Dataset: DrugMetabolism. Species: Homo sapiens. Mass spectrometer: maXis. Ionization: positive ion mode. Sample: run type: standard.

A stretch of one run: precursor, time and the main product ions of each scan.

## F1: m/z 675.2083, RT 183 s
mz,intensity
365.138,999
337.108,315
366.142,234
333.060,156
334.103,66
494.962,62
566.012,62
514.033,60
539.403,56
622.030,56
338.113,52
516.083,52
476.920,50
586.025,50
169.105,48
346.013,48
393.033,48
592.969,48
348.002,46
530.133,46
334.064,44
566.554,44
602.064,44
233.070,42
331.047,42
470.069,42
506.963,42
549.036,42
600.399,42
651.030,42
448.104,41
537.322,41
555.198,41
335.101,39
361.108,39
361.939,37

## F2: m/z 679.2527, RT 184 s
mz,intensity
365.135,999
337.107,388
366.134,130
338.113,119
367.146,68
596.496,40
406.463,35
612.992,33
641.122,31
259.000,29
605.008,29
367.088,28
469.471,26
622.031,26
307.982,25
456.824,24
227.056,23
411.193,23
248.982,22
353.007,22
363.193,20

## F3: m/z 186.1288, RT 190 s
mz,intensity
163.112,999
181.120,246
127.093,195
186.130,157
164.000,111
145.105,106
128.949,92
84.954,76
95.016,62
143.996,62
180.010,60
133.969,57
182.134,57
184.008,57
143.949,54
103.053,46
114.053,46

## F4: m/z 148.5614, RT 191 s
mz,intensity
105.031,999
90.943,252
131.927,242
97.062,231

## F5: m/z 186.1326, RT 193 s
mz,intensity
163.113,999
181.123,554
127.085,258
186.132,229
93.031,108
164.122,105
126.955,95
149.092,86
75.022,83
107.977,76
128.948,67
115.087,64
116.963,64
97.062,60
162.982,54
163.936,54

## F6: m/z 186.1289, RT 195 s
mz,intensity
163.113,999
181.125,409
186.130,182
127.091,169
145.099,130
107.052,100
164.116,91
145.924,80
143.953,67
175.076,63
161.099,50
79.017,43
143.993,41
162.006,39
89.036,37
125.962,35
171.113,35
115.961,32
117.950,32
182.069,30

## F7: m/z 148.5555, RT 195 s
mz,intensity
105.031,999
79.014,244
139.979,170

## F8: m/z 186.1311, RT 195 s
mz,intensity
163.116,999
186.131,503
145.102,498
181.124,461
127.092,209
164.118,152
75.020,120
93.031,93
161.097,81
128.096,79
148.910,76
146.108,74
144.996,71
77.002,69
146.963,66
125.061,61
163.070,61
143.956,59
161.973,59
83.077,56
90.043,56
97.042,56
99.057,56
128.948,56
108.941,54
121.068,52
142.956,49
183.132,49
181.950,44
166.996,39

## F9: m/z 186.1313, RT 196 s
mz,intensity
163.112,999
181.124,307
127.091,247
186.129,217
164.112,126
145.104,114
146.097,102
75.021,81
126.947,81
93.036,78
107.051,78
163.212,78
116.948,69
74.949,60
109.046,60
135.083,57
160.984,57
128.949,54
164.979,54
181.085,48

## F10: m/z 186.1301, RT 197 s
mz,intensity
163.115,999
181.124,483
145.104,300
186.130,273
75.020,136
164.115,97
99.059,88
127.091,59
107.048,54
156.061,49
89.039,46
93.032,46
146.968,44
164.967,44
76.999,41
165.111,41
182.122,39
180.022,38
83.082,34
157.987,34
162.004,34
145.081,33
132.963,26

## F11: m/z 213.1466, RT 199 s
mz,intensity
213.145,999
150.064,111
149.058,108
173.005,99
131.924,85
158.066,75
180.124,75
189.025,61
168.982,59
166.053,57
200.100,57
106.032,49
185.025,49
90.945,47
190.982,47
116.984,45
123.119,45
195.975,42
161.093,38

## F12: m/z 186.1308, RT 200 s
mz,intensity
163.114,999
145.104,374
186.128,359
181.124,353
127.090,314
165.060,103
143.958,85
147.098,75
151.069,66
128.942,63
179.958,63
118.936,57
139.034,57
144.989,57
164.113,48

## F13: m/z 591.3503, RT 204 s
mz,intensity
278.189,999
279.191,270
460.011,115
234.136,107
524.991,96
430.999,88
474.079,83
337.102,78
365.147,78
397.888,75
388.085,72
443.171,70
363.895,67
477.012,67
233.128,64
406.946,64
468.008,64
280.197,62
313.208,62
413.084,62
499.034,62
368.997,56
541.858,56
359.431,54
388.895,54
191.082,51
522.967,51
194.920,46
232.939,46
500.946,46
320.050,43
368.189,43
409.060,43
443.046,43
498.096,43
543.054,43

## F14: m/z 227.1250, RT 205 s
mz,intensity
227.124,999
105.030,242
186.969,100
216.065,81
217.032,81
205.042,73
184.960,71
106.035,61
186.990,61
169.120,56
149.056,54
178.997,54
204.969,49
209.153,44
209.072,42

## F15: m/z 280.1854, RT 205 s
mz,intensity
278.191,999
233.132,503
234.136,408
117.066,144
191.084,135
91.050,88
105.066,85
219.111,76
192.089,63
205.099,57
155.084,52
218.110,38
179.080,37
106.071,37
206.104,37
204.093,35
178.077,35
118.069,34
129.065,31
156.087,30
92.054,25
235.140,24
84.077,21

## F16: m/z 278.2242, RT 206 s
mz,intensity
233.133,999
234.137,341
191.085,293
117.067,241
105.066,225
155.085,192
218.107,191
205.100,166
179.085,114
192.088,103
91.048,96
178.076,95
129.068,70
92.053,62
204.089,52
235.140,49
84.075,47
190.075,35
141.068,34
193.096,29
203.086,25
115.052,24

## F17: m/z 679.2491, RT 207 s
mz,intensity
365.136,999
337.104,493
366.140,329
338.109,213
367.143,63
493.413,45
239.069,44
622.031,44
423.235,41
464.224,39
642.157,37
270.982,36
612.609,34
282.025,32
335.088,32
554.165,31
564.774,31
660.924,31
329.966,30
330.937,30
351.007,30
428.226,30
591.265,30
386.917,27
621.132,26
633.433,26
641.126,26
652.726,26
288.063,25
368.123,25
643.385,25
338.723,23
471.003,23
530.521,23
531.998,23
595.919,23

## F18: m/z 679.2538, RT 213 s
mz,intensity
365.138,999
337.104,623
366.141,228
338.113,61
320.962,46
365.190,43
596.482,43
618.015,43
367.118,41
364.861,40
473.026,40
510.519,40
571.204,38
427.059,35
633.074,35
592.806,34
622.017,34
150.058,32
279.997,32
562.957,32
339.117,30
348.994,30
553.166,30
561.988,30
616.980,30
635.028,30
245.083,29
366.663,29
494.961,29
234.030,27
299.015,27
354.652,27
434.925,27
442.092,27
611.995,27
288.128,26

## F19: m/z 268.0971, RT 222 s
mz,intensity
268.099,999
212.108,193
184.107,88
223.056,53
261.022,41
205.156,40
255.014,40
184.131,38
200.103,38
177.011,37
185.117,35
191.076,32
224.937,28
181.119,27

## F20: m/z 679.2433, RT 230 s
mz,intensity
365.139,999
337.105,627
366.143,442
367.141,165
304.892,78
369.995,70
622.023,70
309.021,66
126.943,64
187.016,62
102.089,60
677.114,60
365.200,58
366.097,58
413.000,56
76.033,52
669.949,52
301.213,50
518.104,50
364.853,47
554.488,47
590.797,47
365.082,45
634.832,45
655.005,45
302.134,43
365.251,43
455.030,43
289.034,41
515.021,41
660.362,41
661.178,41
188.912,39
266.017,39
319.159,39
362.166,39

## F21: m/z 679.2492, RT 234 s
mz,intensity
365.137,999
337.106,642
366.137,278
338.111,129
367.174,37
371.027,33
89.057,29
124.081,29
613.056,29
616.073,29
337.034,27
458.046,27
558.442,26
677.037,26
413.114,25
601.069,25
607.815,25
677.102,25
249.045,24
663.060,24
130.997,23
544.520,23
267.041,22
343.075,22
355.119,22
549.245,22
616.970,22
364.111,21
587.393,21

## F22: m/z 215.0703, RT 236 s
mz,intensity
215.070,999
204.063,326
206.066,163
200.036,133
203.811,124
200.110,104
212.109,100
213.066,67
184.104,65
174.953,63
201.055,63
169.087,59
116.988,53
196.113,51
199.049,51
111.965,43
192.045,43
150.927,41
191.933,39
131.970,35
186.054,35

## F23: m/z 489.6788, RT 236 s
mz,intensity
489.679,999
342.118,837
333.113,291
268.097,165
328.102,145
343.121,90
314.087,46
319.098,36
334.112,31
269.101,29
316.086,25
258.079,24
276.090,23
212.106,21
388.108,21
298.075,20
329.105,18
344.115,17

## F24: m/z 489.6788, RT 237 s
mz,intensity
489.679,999
342.118,922
333.114,348
268.097,131
328.102,124
343.121,91
314.085,46
334.115,43
319.096,42
276.092,31
269.101,26
316.086,21
258.079,19
305.081,19

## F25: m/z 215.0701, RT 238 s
mz,intensity
215.069,999
204.062,358
206.064,239
195.054,118
204.041,118
113.963,112
203.776,112
212.129,109
184.109,100
205.068,86
149.935,77
199.048,71
131.968,68
131.919,65
133.927,62
90.898,50
151.938,47

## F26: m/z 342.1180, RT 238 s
mz,intensity
163.073,999
342.116,620
268.095,408
105.031,241
333.113,193
253.026,75
328.097,72
283.021,70
340.117,65
268.058,63
212.102,60
149.055,58
267.034,58
229.990,55
329.733,55
164.064,51
283.165,46
294.091,46
325.016,46
239.883,43
258.090,43
286.102,43
339.129,43
276.060,41
308.232,41

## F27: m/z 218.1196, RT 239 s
mz,intensity
218.116,999
215.069,484
204.063,418
105.030,360
195.054,153
206.061,142
89.057,72
191.990,72
162.078,62
197.087,61
203.852,61
205.052,57
213.071,57
127.048,51
170.990,51
179.013,51
178.999,49
190.121,49
207.036,45
149.016,44
168.079,44
215.025,42
171.040,40
190.087,40
213.964,38
188.098,30
214.018,30

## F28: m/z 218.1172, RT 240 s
mz,intensity
218.119,999
204.062,266
215.071,231
195.049,216
105.030,191
207.057,93
177.042,73
125.095,65
172.011,55
172.108,55
131.926,53
190.086,53
216.071,53
197.010,45

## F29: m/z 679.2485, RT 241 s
mz,intensity
365.135,999
337.106,790
366.134,275
336.124,235
338.107,134
367.133,87
364.135,73
640.223,73
233.042,71
483.905,68
555.084,68
624.035,68
635.126,61
536.083,59
308.086,54
489.024,52
406.968,49
563.674,49
637.351,49
660.905,49
615.598,47
475.974,45
492.876,45
532.108,45
540.009,45
576.901,45
639.168,45
265.009,42
339.110,42
531.026,42
337.063,40
457.041,40
477.026,40
426.837,38
487.899,38
524.479,38

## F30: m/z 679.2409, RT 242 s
mz,intensity
365.138,999
337.106,399
366.138,236
338.117,111
367.144,56
336.121,42
365.239,36
191.066,32
594.988,32
603.361,31
616.582,31
634.948,31
465.956,30
553.986,29
205.113,26
545.555,26
638.004,26
338.904,25
414.491,25
605.773,25
622.033,25
289.042,24
443.058,24
620.333,24
638.978,23
642.520,23
490.047,22
598.998,22
319.102,21
511.010,21
565.982,21
607.601,21
648.095,21
656.021,21
271.975,20
440.458,20

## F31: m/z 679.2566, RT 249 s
mz,intensity
365.136,999
337.102,410
338.110,108
366.113,98
366.144,77
336.116,57
339.109,48
325.897,47
295.961,46
396.838,46
264.836,43
368.927,43
125.059,40
402.860,40
439.908,37
661.747,37
248.912,34
588.493,34
249.183,33
483.450,33
571.430,33
193.121,31
578.022,31
385.063,30
560.039,30
569.883,28
415.067,26
447.061,26
524.978,26
659.093,26
444.943,24
619.958,24
216.143,23
385.026,23
496.990,23
552.136,23

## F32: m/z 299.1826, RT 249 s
mz,intensity
299.182,999
136.927,106
249.869,89
259.015,89
265.180,73
146.011,70
240.104,68
246.937,62
177.970,60
168.067,54
259.082,49
284.031,49
157.088,46
268.103,46
253.179,43
279.232,43

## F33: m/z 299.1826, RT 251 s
mz,intensity
299.182,999
264.079,93
200.090,81
182.002,78
283.052,73
296.968,67
143.105,64
294.932,64
127.040,61
282.276,61
184.879,46
235.085,46
283.025,46

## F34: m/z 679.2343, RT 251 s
mz,intensity
365.137,999
337.105,723
338.108,230
366.133,193
614.018,52
473.115,49
464.385,47
589.636,47
566.428,45
615.046,43
171.006,41
307.172,41
386.335,40
677.435,38
340.417,36
470.369,36
574.406,36
623.029,36
625.920,36
643.182,36
415.061,34
365.068,32
411.251,32
501.049,32
562.959,32
618.909,32
623.140,32
633.050,31

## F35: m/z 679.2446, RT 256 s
mz,intensity
337.109,999
365.138,967
366.140,397
338.107,231
575.623,70
433.061,61
292.162,49
144.118,47
336.108,47
367.139,47
639.083,47
185.951,45
388.917,45
498.845,45
572.413,45
357.225,44
366.102,40
371.110,40
407.056,40
603.882,40
307.021,38
367.178,38
581.233,34
677.050,34
194.973,32
524.995,32
658.681,32
219.048,30
341.968,30
389.059,30
455.152,30
520.060,30
573.035,30
613.142,30

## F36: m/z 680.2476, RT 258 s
mz,intensity
365.137,999
337.104,403
366.135,130
367.152,50
338.102,39
180.994,36
209.106,35
591.705,34
348.114,33
606.725,31
677.190,29
591.896,28
243.100,27
293.191,26
259.056,22
635.938,22
638.093,22
652.947,22
490.985,21
646.046,20
665.173,20

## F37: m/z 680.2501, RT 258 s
mz,intensity
365.135,999
337.103,637
366.143,101
338.100,69
274.110,57
605.441,44
295.151,43
366.091,43
552.483,38
594.293,36
636.555,36
203.157,35
651.069,35
399.006,33
659.073,33
353.082,32
367.180,32
417.030,32
622.009,32
336.126,29
182.120,28
371.062,26
498.817,26
538.542,26
674.995,26
365.043,25
393.210,25
473.014,25
507.965,25
560.199,25
621.151,25
619.067,24
182.080,22
319.014,22
508.821,22
514.721,22

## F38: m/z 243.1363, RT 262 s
mz,intensity
243.137,999
185.983,104
230.139,98
168.045,96
146.979,82
231.068,73
125.962,65
131.051,62
149.940,59
157.897,59
218.984,51

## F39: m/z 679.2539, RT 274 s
mz,intensity
365.137,999
337.104,606
366.138,304
338.111,103
365.185,46
367.141,46
677.543,36
641.115,35
338.258,34
339.086,34
369.693,32
332.908,30
366.091,30
661.127,30
562.513,29
656.983,29
617.101,28
336.180,27
349.689,26
387.056,26
614.954,26
637.717,26
522.068,24
617.845,24
421.958,23
434.993,23
245.135,22
510.751,22
656.919,22
256.906,21
338.073,21
473.011,21
497.175,21

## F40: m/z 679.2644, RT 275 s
mz,intensity
365.136,999
337.108,632
366.140,176
338.108,59
473.020,54
351.185,37
457.871,34
367.133,31
513.010,29
676.495,29
336.961,24
312.009,23
336.129,23
500.921,21
525.133,21
547.094,21
612.059,21
365.090,20
385.999,20
